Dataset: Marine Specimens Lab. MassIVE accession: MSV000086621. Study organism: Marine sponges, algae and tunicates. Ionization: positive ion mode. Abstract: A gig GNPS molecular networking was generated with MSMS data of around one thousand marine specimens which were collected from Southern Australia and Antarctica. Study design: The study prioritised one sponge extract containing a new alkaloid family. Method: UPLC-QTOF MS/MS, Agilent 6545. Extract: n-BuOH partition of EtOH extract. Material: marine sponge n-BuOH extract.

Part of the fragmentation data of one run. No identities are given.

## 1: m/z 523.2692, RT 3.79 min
| m/z | rel. int. |
|---|---|
| 100.025 | 100 |
| 121.012 | 75 |
| 173.042 | 68 |
| 206.032 | 65 |
| 188.992 | 64 |
| 76.994 | 54 |
| 173.074 | 54 |
| 203.087 | 53 |
| 407.206 | 53 |
| 114.049 | 50 |
| 479.221 | 49 |
| 252.129 | 45 |
| 452.238 | 44 |
| 461.213 | 39 |
| 408.207 | 33 |
| 301.094 | 30 |
| 409.217 | 30 |
| 480.236 | 29 |
| 415.220 | 24 |
| 203.124 | 23 |
| 316.086 | 22 |
| 104.055 | 21 |
| 183.058 | 12 |
| 180.062 | 10 |

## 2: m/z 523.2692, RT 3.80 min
| m/z | rel. int. |
|---|---|
| 62.938 | 100 |
| 174.086 | 64 |
| 112.062 | 50 |
| 422.185 | 43 |
| 149.054 | 37 |
| 284.149 | 37 |
| 377.174 | 32 |
| 407.200 | 31 |
| 159.066 | 29 |
| 205.057 | 28 |
| 148.990 | 26 |
| 164.059 | 26 |
| 161.052 | 26 |
| 225.064 | 25 |
| 93.986 | 24 |
| 409.240 | 23 |
| 203.106 | 21 |
| 333.014 | 19 |
| 93.026 | 18 |
| 133.034 | 16 |
| 408.203 | 16 |
| 256.073 | 13 |
| 207.933 | 13 |
| 301.095 | 12 |
| 214.074 | 11 |
| 264.118 | 8 |
| 280.009 | 7 |
| 205.834 | 4 |

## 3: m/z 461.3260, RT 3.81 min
| m/z | rel. int. |
|---|---|
| 415.234 | 100 |
| 121.052 | 40 |
| 387.241 | 39 |
| 157.054 | 29 |
| 145.049 | 25 |
| 56.991 | 23 |
| 416.237 | 19 |
| 389.231 | 16 |
| 135.062 | 16 |
| 388.236 | 15 |
| 85.060 | 14 |
| 137.078 | 13 |
| 279.107 | 13 |
| 397.226 | 13 |
| 338.252 | 12 |
| 201.119 | 12 |
| 57.029 | 12 |
| 301.086 | 12 |
| 173.084 | 10 |
| 107.044 | 10 |
| 417.247 | 9 |
| 204.117 | 9 |
| 353.221 | 9 |
| 166.005 | 8 |
| 417.105 | 7 |
| 114.057 | 6 |
| 459.023 | 5 |
| 399.289 | 5 |
| 385.032 | 5 |

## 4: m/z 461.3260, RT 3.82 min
| m/z | rel. int. |
|---|---|
| 415.277 | 100 |
| 416.291 | 52 |
| 148.114 | 51 |
| 387.286 | 48 |
| 224.123 | 38 |
| 70.073 | 38 |
| 140.141 | 38 |
| 325.241 | 34 |
| 401.211 | 31 |
| 317.199 | 28 |
| 278.150 | 27 |
| 353.279 | 27 |
| 400.320 | 27 |
| 279.157 | 23 |
| 301.074 | 22 |
| 175.108 | 21 |
| 93.070 | 20 |
| 391.153 | 18 |
| 277.172 | 17 |
| 231.155 | 16 |
| 70.037 | 15 |
| 394.242 | 15 |
| 221.145 | 15 |
| 416.334 | 14 |
| 335.224 | 14 |
| 359.244 | 13 |
| 398.269 | 13 |
| 443.325 | 10 |
| 348.221 | 10 |
| 235.093 | 8 |
| 339.189 | 8 |
| 97.096 | 8 |
| 185.023 | 5 |

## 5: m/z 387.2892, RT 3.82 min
| m/z | rel. int. |
|---|---|
| 107.036 | 100 |
| 119.036 | 65 |
| 93.024 | 54 |
| 67.011 | 54 |
| 95.041 | 36 |
| 134.057 | 34 |
| 55.013 | 33 |
| 145.053 | 33 |
| 133.053 | 32 |
| 83.039 | 32 |
| 54.979 | 31 |
| 58.975 | 30 |
| 135.068 | 29 |
| 105.018 | 27 |
| 81.024 | 26 |
| 97.041 | 26 |
| 160.064 | 24 |
| 211.096 | 22 |
| 106.015 | 21 |
| 141.019 | 21 |
| 128.008 | 19 |
| 68.989 | 18 |
| 213.108 | 17 |
| 157.047 | 17 |
| 130.956 | 17 |
| 199.127 | 16 |
| 149.045 | 16 |
| 148.071 | 16 |
| 177.097 | 12 |
| 151.010 | 11 |
| 96.041 | 11 |
| 164.050 | 10 |
| 131.030 | 8 |
| 82.969 | 8 |
| 202.120 | 7 |
| 268.156 | 6 |

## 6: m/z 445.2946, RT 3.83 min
| m/z | rel. int. |
|---|---|
| 83.037 | 100 |
| 57.029 | 84 |
| 427.232 | 81 |
| 81.022 | 77 |
| 295.098 | 76 |
| 69.026 | 62 |
| 119.039 | 49 |
| 55.013 | 46 |
| 296.100 | 44 |
| 85.053 | 38 |
| 109.054 | 35 |
| 285.124 | 35 |
| 359.200 | 33 |
| 59.009 | 32 |
| 107.000 | 31 |
| 73.037 | 31 |
| 135.064 | 28 |
| 428.231 | 28 |
| 211.083 | 23 |
| 348.137 | 21 |
| 85.018 | 21 |
| 122.999 | 20 |
| 157.044 | 19 |
| 205.071 | 17 |
| 136.991 | 17 |
| 210.023 | 16 |
| 104.916 | 15 |
| 105.023 | 15 |
| 79.009 | 14 |
| 147.058 | 14 |
| 429.247 | 13 |
| 152.997 | 13 |
| 62.938 | 11 |
| 202.075 | 10 |
| 429.211 | 10 |
| 95.001 | 9 |

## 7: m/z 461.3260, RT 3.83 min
| m/z | rel. int. |
|---|---|
| 415.233 | 100 |
| 82.027 | 81 |
| 79.011 | 78 |
| 418.256 | 51 |
| 148.055 | 42 |
| 81.025 | 41 |
| 69.027 | 40 |
| 428.202 | 29 |
| 429.245 | 29 |
| 95.036 | 28 |
| 416.243 | 28 |
| 59.020 | 27 |
| 107.035 | 26 |
| 84.033 | 25 |
| 360.211 | 22 |
| 80.048 | 19 |
| 209.016 | 18 |
| 339.174 | 18 |
| 170.021 | 17 |
| 444.232 | 17 |
| 331.732 | 17 |
| 74.997 | 16 |
| 401.219 | 16 |
| 388.241 | 15 |
| 317.151 | 14 |
| 189.952 | 13 |
| 320.107 | 12 |
| 174.103 | 12 |
| 218.000 | 12 |
| 109.014 | 12 |
| 443.264 | 11 |
| 363.187 | 11 |
| 215.059 | 10 |
| 341.194 | 9 |
| 97.012 | 9 |
| 417.288 | 9 |

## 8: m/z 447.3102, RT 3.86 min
| m/z | rel. int. |
|---|---|
| 104.919 | 100 |
| 359.202 | 77 |
| 52.997 | 58 |
| 55.014 | 57 |
| 73.021 | 48 |
| 429.250 | 45 |
| 133.051 | 40 |
| 57.030 | 38 |
| 197.022 | 37 |
| 79.010 | 37 |
| 175.097 | 36 |
| 95.036 | 35 |
| 69.029 | 35 |
| 360.203 | 28 |
| 361.201 | 27 |
| 161.039 | 24 |
| 71.040 | 23 |
| 346.185 | 23 |
| 147.062 | 22 |
| 201.109 | 20 |
| 419.205 | 19 |
| 146.054 | 18 |
| 83.040 | 18 |
| 300.082 | 17 |
| 274.096 | 17 |
| 91.007 | 17 |
| 253.107 | 12 |
| 359.980 | 11 |
| 169.052 | 10 |
| 279.152 | 7 |
| 445.695 | 6 |
| 136.997 | 6 |

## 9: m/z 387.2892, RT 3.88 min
| m/z | rel. int. |
|---|---|
| 158.051 | 100 |
| 109.051 | 91 |
| 119.039 | 74 |
| 135.060 | 68 |
| 165.017 | 56 |
| 143.027 | 53 |
| 374.160 | 44 |
| 149.041 | 34 |
| 79.007 | 34 |
| 81.023 | 33 |
| 262.128 | 29 |
| 145.053 | 29 |
| 163.087 | 25 |
| 111.029 | 23 |
| 55.022 | 20 |
| 291.051 | 20 |
| 177.114 | 14 |
| 385.392 | 13 |
| 136.972 | 10 |
| 117.020 | 7 |

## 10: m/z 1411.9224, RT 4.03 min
| m/z | rel. int. |
|---|---|
| 1411.911 | 100 |
| 717.446 | 5 |
| 160.036 | 4 |
| 717.470 | 3 |
| 816.570 | 3 |
| 495.325 | 3 |
| 1078.554 | 3 |
| 433.215 | 2 |
| 718.468 | 2 |
| 496.322 | 2 |
| 540.329 | 2 |
| 1270.472 | 2 |
| 1190.760 | 2 |
| 1276.678 | 2 |
| 1127.677 | 2 |
| 1025.963 | 2 |
| 1130.376 | 2 |
| 485.287 | 2 |
| 336.103 | 1 |
| 839.442 | 1 |
| 839.081 | 1 |
| 926.515 | 1 |
| 376.391 | 1 |
| 466.289 | 1 |
| 1105.198 | 1 |
| 628.298 | 1 |
| 1015.282 | 1 |
| 982.660 | 1 |
| 478.335 | 1 |

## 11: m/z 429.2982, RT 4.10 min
| m/z | rel. int. |
|---|---|
| 72.036 | 100 |
| 69.027 | 46 |
| 73.039 | 40 |
| 70.019 | 29 |
| 226.080 | 19 |
| 84.035 | 18 |
| 55.014 | 16 |
| 93.020 | 14 |
| 107.032 | 12 |
| 136.989 | 11 |
| 185.076 | 11 |
| 213.074 | 11 |
| 137.993 | 11 |
| 119.032 | 10 |
| 202.078 | 10 |
| 121.050 | 10 |
| 64.935 | 10 |
| 81.020 | 10 |
| 212.037 | 9 |
| 265.108 | 8 |
| 214.077 | 6 |
| 56.010 | 5 |
| 302.140 | 5 |
| 318.255 | 5 |

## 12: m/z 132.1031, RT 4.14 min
| m/z | rel. int. |
|---|---|
| 58.025 | 100 |
| 76.992 | 25 |
| 50.985 | 16 |
| 55.012 | 12 |
| 59.031 | 11 |
| 64.997 | 9 |
| 63.954 | 8 |
| 72.984 | 6 |
| 117.018 | 4 |

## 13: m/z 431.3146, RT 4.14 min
| m/z | rel. int. |
|---|---|
| 111.031 | 100 |
| 64.936 | 86 |
| 136.999 | 48 |
| 307.180 | 43 |
| 258.867 | 32 |
| 283.105 | 31 |
| 72.034 | 31 |
| 137.989 | 31 |
| 165.030 | 30 |
| 184.074 | 25 |
| 245.085 | 24 |
| 219.135 | 20 |
| 147.062 | 18 |
| 55.010 | 18 |
| 95.036 | 5 |

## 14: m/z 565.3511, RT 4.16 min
| m/z | rel. int. |
|---|---|
| 491.274 | 100 |
| 136.015 | 28 |
| 324.175 | 28 |
| 296.130 | 24 |
| 237.164 | 23 |
| 265.158 | 22 |
| 235.087 | 21 |
| 492.279 | 21 |
| 261.135 | 18 |
| 144.135 | 18 |
| 494.296 | 17 |
| 434.206 | 17 |
| 420.308 | 16 |
| 72.080 | 15 |
| 435.208 | 15 |
| 252.153 | 15 |
| 212.125 | 14 |
| 188.030 | 13 |
| 417.223 | 13 |
| 266.295 | 13 |
| 184.073 | 12 |
| 390.215 | 12 |
| 187.071 | 12 |
| 420.215 | 12 |
| 453.217 | 12 |
| 135.035 | 12 |
| 176.043 | 12 |
| 305.152 | 11 |
| 417.203 | 11 |
| 362.182 | 10 |
| 180.107 | 10 |
| 295.129 | 10 |
| 310.154 | 10 |
| 532.331 | 10 |
| 363.173 | 10 |
| 309.151 | 9 |

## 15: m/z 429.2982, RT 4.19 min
| m/z | rel. int. |
|---|---|
| 223.095 | 100 |
| 429.299 | 65 |
| 72.081 | 41 |
| 224.096 | 26 |
| 95.085 | 12 |
| 69.072 | 10 |
| 60.046 | 9 |
| 105.068 | 9 |
| 81.072 | 8 |
| 266.192 | 7 |
| 225.096 | 7 |
| 209.143 | 7 |
| 171.087 | 6 |
| 84.085 | 5 |
| 399.249 | 5 |
| 273.173 | 5 |
| 344.277 | 4 |

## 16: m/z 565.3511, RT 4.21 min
| m/z | rel. int. |
|---|---|
| 491.276 | 100 |
| 565.352 | 64 |
| 492.277 | 36 |
| 176.043 | 30 |
| 435.210 | 24 |
| 311.118 | 24 |
| 187.072 | 22 |
| 269.111 | 20 |
| 417.209 | 20 |
| 190.064 | 19 |
| 325.106 | 17 |
| 434.213 | 17 |
| 324.168 | 16 |
| 493.284 | 16 |
| 294.192 | 14 |
| 265.148 | 14 |
| 270.123 | 14 |
| 449.204 | 13 |
| 321.175 | 13 |
| 76.076 | 12 |
| 178.054 | 12 |
| 202.166 | 11 |
| 175.066 | 11 |
| 148.009 | 11 |
| 282.287 | 11 |
| 82.062 | 10 |
| 136.012 | 10 |
| 69.074 | 10 |
| 52.997 | 10 |
| 258.190 | 10 |
| 295.131 | 10 |
| 509.288 | 9 |
| 314.102 | 9 |
| 379.153 | 9 |
| 151.059 | 9 |
| 375.183 | 8 |

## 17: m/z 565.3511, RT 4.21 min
| m/z | rel. int. |
|---|---|
| 491.277 | 100 |
| 565.347 | 73 |
| 136.011 | 37 |
| 492.280 | 36 |
| 174.062 | 24 |
| 418.205 | 19 |
| 437.218 | 18 |
| 218.088 | 16 |
| 337.180 | 15 |
| 325.167 | 15 |
| 132.100 | 15 |
| 92.023 | 14 |
| 417.216 | 14 |
| 324.158 | 14 |
| 187.070 | 13 |
| 435.202 | 13 |
| 267.138 | 12 |
| 67.053 | 12 |
| 323.156 | 12 |
| 376.199 | 11 |
| 229.082 | 11 |
| 419.177 | 11 |
| 313.140 | 11 |
| 309.145 | 10 |
| 295.114 | 10 |
| 420.216 | 10 |
| 107.085 | 10 |
| 521.388 | 10 |
| 279.184 | 9 |
| 198.095 | 9 |
| 453.204 | 9 |
| 444.239 | 9 |
| 323.177 | 8 |
| 325.101 | 8 |
| 243.102 | 8 |
| 281.145 | 8 |

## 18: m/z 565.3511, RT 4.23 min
| m/z | rel. int. |
|---|---|
| 491.277 | 100 |
| 492.275 | 70 |
| 565.344 | 52 |
| 493.282 | 40 |
| 434.201 | 37 |
| 337.178 | 36 |
| 176.043 | 28 |
| 419.181 | 24 |
| 312.119 | 24 |
| 67.053 | 24 |
| 173.057 | 24 |
| 120.017 | 22 |
| 338.182 | 22 |
| 175.143 | 21 |
| 190.090 | 21 |
| 435.218 | 18 |
| 95.083 | 18 |
| 295.123 | 15 |
| 124.073 | 15 |
| 430.284 | 15 |
| 295.698 | 14 |
| 105.069 | 14 |
| 409.188 | 13 |
| 283.124 | 13 |
| 494.293 | 12 |
| 149.021 | 12 |
| 561.346 | 11 |
| 279.130 | 11 |
| 334.194 | 10 |
| 480.219 | 10 |
| 374.233 | 10 |
| 89.058 | 10 |
| 298.137 | 10 |
| 311.137 | 9 |
| 95.008 | 9 |
| 430.262 | 9 |

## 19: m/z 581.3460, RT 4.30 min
| m/z | rel. int. |
|---|---|
| 465.334 | 100 |
| 581.339 | 95 |
| 466.335 | 24 |
| 465.291 | 21 |
| 537.350 | 17 |
| 361.213 | 15 |
| 519.350 | 15 |
| 537.381 | 15 |
| 209.118 | 15 |
| 133.099 | 14 |
| 199.106 | 13 |
| 242.283 | 13 |
| 455.281 | 12 |
| 371.197 | 12 |
| 463.286 | 12 |
| 108.017 | 11 |
| 538.371 | 9 |
| 353.174 | 9 |
| 435.202 | 9 |
| 445.259 | 8 |
| 563.332 | 8 |
| 60.081 | 8 |
| 292.226 | 7 |
| 466.064 | 7 |
| 521.330 | 7 |
| 511.359 | 6 |
| 520.344 | 6 |
| 499.259 | 5 |
| 509.290 | 5 |
| 363.199 | 4 |

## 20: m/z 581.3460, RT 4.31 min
| m/z | rel. int. |
|---|---|
| 465.334 | 100 |
| 581.354 | 58 |
| 466.336 | 36 |
| 359.214 | 30 |
| 135.040 | 21 |
| 563.345 | 21 |
| 519.329 | 18 |
| 115.076 | 16 |
| 537.352 | 15 |
| 416.243 | 14 |
| 539.359 | 13 |
| 154.054 | 13 |
| 395.203 | 12 |
| 493.342 | 12 |
| 197.127 | 11 |
| 257.140 | 11 |
| 227.176 | 11 |
| 178.094 | 10 |
| 331.193 | 10 |
| 149.131 | 10 |
| 538.351 | 9 |
| 264.166 | 9 |
| 375.252 | 9 |
| 362.218 | 8 |
| 210.142 | 8 |
| 453.329 | 6 |
| 379.230 | 6 |
| 503.341 | 6 |
| 546.384 | 6 |
| 565.518 | 6 |

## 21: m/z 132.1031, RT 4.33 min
| m/z | rel. int. |
|---|---|
| 58.065 | 100 |
| 59.073 | 16 |
| 77.037 | 12 |
| 60.079 | 8 |
| 65.036 | 5 |
| 118.070 | 5 |
| 55.055 | 4 |

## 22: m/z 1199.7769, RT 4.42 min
| m/z | rel. int. |
|---|---|
| 1199.783 | 100 |
| 324.189 | 15 |
| 181.097 | 14 |
| 570.300 | 9 |
| 398.236 | 8 |
| 140.073 | 8 |
| 682.368 | 7 |
| 414.243 | 7 |
| 523.334 | 6 |
| 460.313 | 6 |
| 1144.902 | 6 |
| 130.088 | 6 |
| 500.228 | 6 |
| 289.270 | 6 |
| 1143.767 | 5 |
| 499.187 | 5 |
| 199.120 | 5 |
| 711.360 | 5 |
| 713.467 | 5 |
| 642.444 | 5 |
| 273.179 | 5 |
| 798.472 | 4 |
| 492.274 | 4 |
| 616.315 | 4 |
| 169.996 | 4 |
| 660.420 | 4 |
| 135.012 | 4 |
| 173.137 | 4 |
| 878.409 | 4 |
| 190.028 | 4 |
| 284.170 | 4 |
| 1146.774 | 4 |
| 184.071 | 4 |
| 449.210 | 4 |
| 808.430 | 4 |
| 323.195 | 3 |

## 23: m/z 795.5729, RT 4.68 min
| m/z | rel. int. |
|---|---|
| 357.236 | 100 |
| 358.240 | 33 |
| 197.076 | 21 |
| 195.098 | 17 |
| 94.039 | 10 |
| 178.096 | 9 |
| 359.246 | 9 |
| 362.242 | 6 |
| 363.205 | 5 |
| 204.110 | 5 |
| 431.273 | 5 |
| 196.105 | 5 |
| 294.174 | 5 |
| 420.447 | 5 |
| 177.120 | 5 |
| 721.519 | 4 |
| 449.280 | 4 |

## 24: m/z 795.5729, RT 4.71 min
| m/z | rel. int. |
|---|---|
| 357.239 | 100 |
| 358.243 | 23 |
| 349.195 | 22 |
| 195.100 | 14 |
| 417.257 | 12 |
| 197.078 | 12 |
| 207.136 | 10 |
| 260.173 | 10 |
| 363.213 | 9 |
| 449.284 | 9 |
| 261.173 | 9 |
| 450.285 | 8 |
| 415.276 | 7 |
| 431.273 | 7 |
| 287.197 | 7 |
| 359.250 | 7 |
| 398.324 | 6 |
| 418.262 | 6 |
| 273.177 | 6 |
| 80.020 | 5 |
| 253.105 | 5 |
| 196.100 | 5 |
| 323.181 | 5 |
| 281.137 | 5 |
| 350.202 | 5 |
| 71.085 | 5 |
| 363.170 | 5 |
| 416.250 | 5 |
| 141.071 | 4 |
| 293.174 | 4 |
| 279.156 | 4 |
| 108.054 | 4 |
| 177.123 | 4 |
| 69.071 | 4 |
| 364.218 | 4 |

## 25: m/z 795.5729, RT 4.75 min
| m/z | rel. int. |
|---|---|
| 357.237 | 100 |
| 358.242 | 39 |
| 349.196 | 27 |
| 417.259 | 18 |
| 197.080 | 16 |
| 195.098 | 14 |
| 350.200 | 14 |
| 362.241 | 12 |
| 260.175 | 10 |
| 418.263 | 10 |
| 359.243 | 9 |
| 87.043 | 9 |
| 449.283 | 7 |
| 204.109 | 7 |
| 651.485 | 6 |
| 238.098 | 6 |
| 363.235 | 6 |
| 261.246 | 6 |
| 537.386 | 5 |
| 281.149 | 5 |
| 134.065 | 5 |
| 184.078 | 5 |
| 253.103 | 5 |
| 217.157 | 5 |
| 279.171 | 5 |
| 386.230 | 5 |
| 584.421 | 5 |
| 154.056 | 4 |
| 117.090 | 4 |
| 469.206 | 4 |
| 198.080 | 4 |
| 207.130 | 4 |

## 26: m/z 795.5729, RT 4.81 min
| m/z | rel. int. |
|---|---|
| 357.240 | 100 |
| 417.254 | 79 |
| 349.194 | 71 |
| 260.168 | 71 |
| 189.117 | 37 |
| 279.157 | 34 |
| 57.069 | 34 |
| 360.272 | 32 |
| 195.095 | 31 |
| 707.462 | 30 |
| 161.036 | 27 |
| 309.280 | 27 |
| 197.075 | 26 |
| 782.322 | 26 |
| 192.153 | 26 |
| 371.298 | 24 |
| 207.095 | 24 |
| 515.306 | 23 |
| 334.342 | 23 |
| 359.244 | 23 |
| 242.126 | 22 |
| 154.082 | 22 |
| 176.118 | 22 |
| 259.198 | 22 |
| 93.068 | 21 |
| 425.191 | 21 |
| 178.094 | 21 |
| 389.184 | 21 |
| 697.409 | 20 |
| 714.597 | 20 |
| 221.147 | 20 |
| 356.215 | 20 |
| 391.273 | 19 |
| 272.171 | 19 |
| 358.243 | 19 |
| 415.281 | 18 |

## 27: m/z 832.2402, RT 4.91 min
| m/z | rel. int. |
|---|---|
| 221.085 | 100 |
| 73.046 | 95 |
| 355.070 | 93 |
| 281.052 | 85 |
| 147.064 | 63 |
| 356.069 | 47 |
| 341.016 | 43 |
| 207.033 | 35 |
| 357.069 | 25 |
| 267.002 | 23 |
| 222.084 | 19 |
| 282.047 | 19 |
| 400.982 | 16 |
| 283.048 | 14 |
| 342.018 | 13 |
| 415.034 | 12 |
| 429.089 | 12 |
| 343.017 | 11 |
| 223.084 | 9 |
| 416.032 | 9 |
| 417.034 | 9 |
| 209.032 | 8 |
| 149.043 | 7 |
| 149.063 | 7 |
| 148.066 | 7 |
| 358.053 | 6 |
| 284.050 | 6 |
| 414.195 | 5 |
| 99.079 | 5 |
| 265.021 | 5 |
| 58.022 | 5 |
| 475.002 | 5 |
| 476.000 | 4 |
| 243.183 | 4 |
| 547.323 | 4 |
| 401.990 | 4 |

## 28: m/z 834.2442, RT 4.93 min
| m/z | rel. int. |
|---|---|
| 73.047 | 100 |
| 221.082 | 85 |
| 357.065 | 85 |
| 281.051 | 74 |
| 356.070 | 73 |
| 355.070 | 71 |
| 147.066 | 56 |
| 283.047 | 42 |
| 282.053 | 38 |
| 148.066 | 32 |
| 208.030 | 29 |
| 222.082 | 26 |
| 341.016 | 24 |
| 343.020 | 21 |
| 223.082 | 19 |
| 342.017 | 18 |
| 326.960 | 17 |
| 431.085 | 15 |
| 266.999 | 15 |
| 149.064 | 14 |
| 269.002 | 14 |
| 596.369 | 12 |
| 267.997 | 12 |
| 358.066 | 12 |
| 415.037 | 12 |
| 250.138 | 11 |
| 416.033 | 11 |
| 359.077 | 11 |
| 400.992 | 10 |
| 377.398 | 9 |
| 285.041 | 9 |
| 74.051 | 9 |
| 209.028 | 9 |
| 150.047 | 8 |
| 149.041 | 8 |
| 284.052 | 7 |

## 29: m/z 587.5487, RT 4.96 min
| m/z | rel. int. |
|---|---|
| 587.540 | 100 |
| 571.327 | 21 |
| 353.067 | 21 |
| 125.094 | 17 |
| 288.086 | 13 |
| 543.359 | 13 |
| 147.112 | 12 |
| 508.470 | 10 |
| 290.109 | 9 |
| 475.428 | 9 |
| 111.065 | 7 |
| 262.253 | 6 |
| 531.389 | 6 |
| 373.185 | 5 |
| 319.685 | 5 |
| 192.078 | 4 |
| 282.131 | 4 |
| 545.381 | 3 |
| 381.102 | 3 |

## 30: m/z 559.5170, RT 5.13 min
| m/z | rel. int. |
|---|---|
| 559.512 | 100 |
| 71.047 | 12 |
| 211.191 | 10 |
| 125.063 | 10 |
| 177.124 | 7 |
| 457.290 | 6 |
| 174.102 | 5 |
| 557.218 | 5 |
| 458.281 | 5 |
| 209.115 | 3 |
| 496.371 | 3 |
| 129.096 | 3 |
| 140.047 | 2 |
| 57.067 | 2 |
| 530.419 | 2 |
| 544.274 | 2 |
| 515.315 | 1 |

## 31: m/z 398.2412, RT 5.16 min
| m/z | rel. int. |
|---|---|
| 398.243 | 100 |
| 91.055 | 86 |
| 119.087 | 34 |
| 135.076 | 25 |
| 178.085 | 11 |
| 260.251 | 10 |
| 107.967 | 10 |
| 145.100 | 9 |
| 149.105 | 8 |
| 385.224 | 7 |
| 312.186 | 7 |
| 384.959 | 5 |

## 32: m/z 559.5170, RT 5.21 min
| m/z | rel. int. |
|---|---|
| 559.519 | 100 |
| 105.066 | 18 |
| 57.070 | 18 |
| 445.298 | 14 |
| 482.255 | 13 |
| 519.311 | 11 |
| 387.166 | 11 |
| 286.176 | 11 |
| 232.128 | 10 |
| 515.316 | 9 |
| 473.265 | 8 |
| 515.371 | 8 |
| 541.335 | 7 |
| 405.289 | 6 |
| 137.059 | 6 |
| 426.298 | 6 |
| 545.357 | 6 |
| 490.335 | 6 |
| 147.111 | 6 |
| 211.116 | 5 |
| 308.289 | 5 |
| 418.149 | 5 |
| 303.282 | 4 |
| 521.339 | 4 |
| 516.392 | 3 |

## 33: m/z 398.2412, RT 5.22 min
| m/z | rel. int. |
|---|---|
| 398.237 | 100 |
| 271.238 | 52 |
| 123.121 | 41 |
| 91.050 | 23 |
| 155.111 | 20 |
| 147.080 | 15 |
| 135.086 | 15 |
| 253.145 | 13 |

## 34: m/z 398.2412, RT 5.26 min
| m/z | rel. int. |
|---|---|
| 398.242 | 100 |
| 232.199 | 26 |
| 314.291 | 21 |
| 85.996 | 19 |
| 226.256 | 15 |
| 146.095 | 10 |
| 319.206 | 3 |

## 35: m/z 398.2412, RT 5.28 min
| m/z | rel. int. |
|---|---|
| 398.240 | 100 |
| 121.087 | 26 |
| 95.049 | 19 |
| 246.212 | 17 |
| 91.054 | 16 |
| 163.079 | 15 |
| 353.225 | 12 |
| 148.115 | 8 |
| 82.030 | 7 |
| 112.091 | 6 |

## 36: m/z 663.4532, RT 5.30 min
| m/z | rel. int. |
|---|---|
| 495.264 | 100 |
| 439.202 | 54 |
| 496.264 | 47 |
| 57.070 | 22 |
| 440.213 | 17 |
| 383.138 | 15 |
| 497.271 | 11 |
| 551.326 | 10 |
| 552.326 | 9 |
| 327.076 | 9 |
| 353.366 | 6 |
| 145.086 | 6 |
| 441.207 | 5 |

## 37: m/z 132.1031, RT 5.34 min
| m/z | rel. int. |
|---|---|
| 58.066 | 100 |
| 78.031 | 16 |
| 103.056 | 15 |
| 57.057 | 13 |
| 62.927 | 11 |
| 91.050 | 11 |
| 59.064 | 8 |
| 77.043 | 7 |
| 115.050 | 6 |
| 76.935 | 5 |

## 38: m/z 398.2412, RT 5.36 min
| m/z | rel. int. |
|---|---|
| 398.240 | 100 |
| 91.056 | 43 |
| 95.082 | 17 |
| 281.093 | 11 |
| 369.154 | 11 |
| 135.076 | 10 |
| 293.120 | 9 |
| 236.223 | 8 |
| 177.011 | 7 |
| 253.167 | 6 |
| 113.091 | 5 |

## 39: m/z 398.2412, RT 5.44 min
| m/z | rel. int. |
|---|---|
| 398.244 | 100 |
| 276.209 | 23 |
| 69.067 | 20 |
| 92.055 | 18 |
| 122.069 | 18 |
| 164.116 | 16 |
| 353.230 | 15 |
| 131.082 | 15 |
| 384.217 | 14 |
| 91.053 | 13 |
| 245.116 | 12 |
| 133.101 | 11 |
| 228.094 | 11 |
| 235.989 | 10 |
| 145.100 | 5 |
| 396.365 | 1 |

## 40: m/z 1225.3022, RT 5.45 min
| m/z | rel. int. |
|---|---|
| 1225.306 | 100 |
| 284.046 | 26 |
| 548.244 | 19 |
| 59.047 | 18 |
| 213.135 | 17 |
| 283.051 | 15 |
| 431.098 | 14 |
| 491.273 | 14 |
| 137.136 | 13 |
| 1120.741 | 13 |
| 423.205 | 12 |
| 586.352 | 11 |
| 858.630 | 11 |
| 399.207 | 10 |
| 1090.811 | 9 |
| 731.531 | 8 |
| 518.403 | 8 |
| 981.623 | 8 |
| 415.236 | 8 |
| 430.923 | 7 |
| 380.225 | 7 |
| 725.903 | 6 |
| 955.666 | 6 |
| 725.419 | 5 |
| 554.308 | 5 |
| 756.451 | 5 |
| 937.589 | 5 |
| 1194.173 | 5 |
| 952.847 | 5 |
